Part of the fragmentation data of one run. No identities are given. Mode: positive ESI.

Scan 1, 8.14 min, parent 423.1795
355.105 100
403.143 77
405.200 43
356.167 27
404.164 25
406.192 12
361.125 11
395.149 9
195.010 8
251.063 8
329.192 8
295.090 8
323.097 7
359.160 7

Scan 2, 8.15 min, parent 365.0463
345.121 100
277.151 84
335.196 62
121.040 58
347.139 40
157.061 37
305.098 35
241.160 35
303.212 34
243.115 33
348.230 31
306.109 27
249.123 27
275.116 25

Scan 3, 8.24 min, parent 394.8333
375.145 100
243.095 98
377.182 94
333.185 63
349.215 44
347.154 28
376.178 25
359.182 24
241.145 23
331.234 22
351.122 20
225.154 20
319.133 18
317.116 15

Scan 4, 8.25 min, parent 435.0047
391.194 100
417.182 74
389.198 40
415.108 32
392.141 27
418.148 20
371.155 15
284.119 15
416.139 14
285.144 11
373.165 10
184.083 9
200.031 8
283.080 8

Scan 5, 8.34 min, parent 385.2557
367.249 100
349.179 48
365.228 26
368.269 24
321.168 24
337.222 19
213.117 18
215.125 18
203.085 18
339.216 16
231.177 16
267.116 16
201.110 16
199.094 15

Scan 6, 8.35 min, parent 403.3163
385.224 100
367.246 51
368.273 15
349.265 15
386.196 14
350.268 8
339.215 7
215.092 5
289.136 4
189.112 4
201.028 4
227.232 4
307.165 4
263.141 4

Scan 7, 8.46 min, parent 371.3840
353.152 100
241.161 73
335.171 64
307.192 48
354.156 21
336.175 18
242.182 14
317.205 14
308.193 10
197.104 9
237.127 8
223.129 7
309.222 5
265.141 4

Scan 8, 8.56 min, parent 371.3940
353.192 100
241.122 64
335.151 54
307.170 47
354.215 25
317.135 11
237.122 11
336.129 11
242.115 9
308.158 8
197.031 6
309.154 6
223.151 5
323.133 5

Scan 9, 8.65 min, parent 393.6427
375.140 100
357.154 40
347.135 25
349.147 25
351.168 24
253.062 24
374.195 23
377.213 22
255.165 19
376.172 17
317.153 17
305.164 16
309.101 14
329.167 13

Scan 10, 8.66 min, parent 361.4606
342.164 100
315.137 64
301.173 58
343.111 50
314.224 41
332.134 31
300.150 30
319.170 29
302.190 22
277.152 21
267.116 20
316.018 18
287.081 18
345.109 17

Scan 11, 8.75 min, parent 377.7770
359.167 100
331.192 67
361.190 47
319.145 37
360.148 35
293.126 22
341.126 22
317.161 21
332.176 21
333.165 19
275.105 18
299.148 16
343.187 14
291.056 11

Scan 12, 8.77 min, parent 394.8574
377.161 100
225.108 96
243.114 77
309.123 39
359.193 35
331.179 34
199.097 32
255.111 32
317.147 22
291.193 20
319.133 19
353.174 17
239.150 17
238.125 16

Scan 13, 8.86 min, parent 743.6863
423.177 100
675.281 22
424.203 20
395.240 19
355.113 14
512.212 14
220.063 10
676.247 6
494.262 5
396.234 4
327.188 4
513.216 4
444.195 3
422.444 2

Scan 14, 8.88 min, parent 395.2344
377.151 100
331.201 62
243.122 61
359.176 44
225.128 41
378.175 15
332.235 15
319.148 14
349.174 13
187.141 9
337.090 8
333.163 8
226.115 7
291.165 7

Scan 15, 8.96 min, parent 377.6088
359.147 100
331.181 73
360.131 27
341.148 23
279.134 23
332.198 17
319.163 16
317.141 15
333.149 14
320.163 7
299.148 7
283.127 7
280.118 7
263.120 6

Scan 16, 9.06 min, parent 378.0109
361.163 100
293.126 35
275.105 26
333.195 21
319.203 14
343.198 12
287.175 10
305.139 10
359.179 8
331.162 7
265.166 6
247.121 6
257.142 5
227.130 5

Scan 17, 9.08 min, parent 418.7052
268.086 100
184.060 80
269.072 67
267.143 39
375.181 37
197.048 31
211.065 19
373.140 14
185.035 11
376.200 10
270.098 7
361.202 6
401.179 6
374.220 4

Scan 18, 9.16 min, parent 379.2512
361.175 100
337.163 53
293.147 40
362.163 27
333.237 23
275.137 22
319.164 19
343.170 14
338.186 10
359.152 9
331.165 9
305.157 9
294.129 8
276.165 8

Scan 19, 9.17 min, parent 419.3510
375.193 100
268.087 49
269.132 35
184.052 27
376.164 25
373.215 17
403.197 14
267.014 13
377.242 8
197.032 8
211.037 7
374.183 5
279.070 5
361.161 5

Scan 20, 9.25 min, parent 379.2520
361.184 100
293.146 38
359.184 27
275.110 24
333.231 22
362.192 21
331.207 21
319.181 19
337.191 17
305.137 14
343.174 13
360.198 10
294.169 10
287.132 8

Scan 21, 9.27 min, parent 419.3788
375.206 100
376.166 25
373.176 22
268.105 15
267.130 12
184.077 9
401.205 9
374.180 7
269.116 6
400.187 6
399.107 5
197.048 5
382.179 3
279.181 3

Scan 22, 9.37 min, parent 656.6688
377.165 100
331.175 74
359.174 39
313.147 29
341.143 28
638.187 24
378.166 18
333.191 14
349.223 13
298.201 12
289.145 12
259.075 12
332.181 11
275.155 11

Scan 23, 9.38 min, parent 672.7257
580.180 100
581.186 41
654.198 38
624.194 34
623.135 30
393.195 19
551.219 17
625.208 16
655.182 13
563.255 11
269.010 11
552.178 10
565.179 9
582.167 8

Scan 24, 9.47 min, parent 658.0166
414.132 100
379.130 41
415.110 33
600.200 25
361.278 16
377.225 15
263.149 14
245.137 13
333.174 11
640.249 11
582.136 8
218.128 8
261.995 8
261.041 7

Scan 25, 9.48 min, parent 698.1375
452.113 100
419.177 64
454.209 21
420.205 20
302.060 16
453.088 15
510.145 15
640.235 11
417.175 11
587.383 9
269.117 7
641.175 7
270.127 7
226.976 6

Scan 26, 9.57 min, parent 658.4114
379.178 100
414.155 49
361.179 38
333.223 30
640.200 30
377.169 26
380.169 24
351.217 22
275.072 18
415.157 18
315.184 17
622.216 16
359.222 16
638.219 16

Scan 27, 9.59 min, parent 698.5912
419.178 100
441.123 92
452.112 88
586.370 70
454.104 26
587.398 25
302.087 22
417.193 21
453.144 21
269.102 20
640.177 19
420.156 17
421.181 15
442.115 14

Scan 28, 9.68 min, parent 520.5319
184.045 100
502.276 98
503.246 19
185.111 7
504.390 5
394.132 2
504.167 2
501.225 1
436.085 1
323.084 1
374.928 1

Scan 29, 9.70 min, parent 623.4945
569.165 100
423.145 84
551.190 51
495.207 31
552.130 25
477.152 23
441.124 21
368.976 19
351.006 14
369.169 13
496.264 13
478.242 13
570.186 11
241.062 9

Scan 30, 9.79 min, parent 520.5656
502.293 100
184.018 33
503.300 33
504.308 5
185.075 2

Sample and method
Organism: Fungi
Instrument: amaZon X
Preparation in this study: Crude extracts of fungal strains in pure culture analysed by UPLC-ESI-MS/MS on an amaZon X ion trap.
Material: crude extract of pure fungal culture
Method: UPLC-ESI-MS/MS, amaZon X
Setting: root endosphere isolate
Project: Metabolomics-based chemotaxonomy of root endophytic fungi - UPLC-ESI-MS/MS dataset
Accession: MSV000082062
